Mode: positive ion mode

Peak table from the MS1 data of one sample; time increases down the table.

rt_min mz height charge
0.19 130.973 6.0e1 -
0.19 145.936 3.9e1 -
0.32 186.966 4.0e1 -
0.40 128.955 5.5e1 -
0.52 158.009 6.5e1 -
0.63 145.937 4.1e1 -
0.67 112.117 6.4e1 -
0.67 129.142 5.2e1 1
0.71 270.954 1.0e2 -
0.71 412.925 7.8e1 -
0.71 105.008 7.3e1 -
0.71 415.877 7.0e1 -
0.71 149.961 6.8e1 -
0.71 525.908 6.1e1 -
0.71 255.947 4.6e1 -
0.72 114.993 1.8e2 -
0.72 382.934 1.7e2 -
0.72 125.991 1.7e2 1
0.72 638.882 1.7e2 -
0.72 426.906 1.6e2 -
0.72 639.887 1.6e2 -
0.72 268.954 1.5e2 -
0.72 202.978 1.4e2 -
0.72 201.981 1.3e2 -
0.72 184.968 1.2e2 -
0.72 183.971 1.1e2 -
0.72 383.935 1.0e2 -
0.72 214.922 1.0e2 -
0.72 398.912 1.0e2 -
0.72 442.882 9.5e1 -
0.72 540.885 8.8e1 -
0.72 526.910 8.1e1 -
0.72 524.902 7.6e1 -
0.72 239.974 7.6e1 -
0.72 110.270 7.3e1 -
0.72 100.029 7.2e1 -
0.72 216.958 7.1e1 -
0.72 542.887 6.9e1 -
0.72 296.948 6.9e1 -
0.72 123.047 6.6e1 -
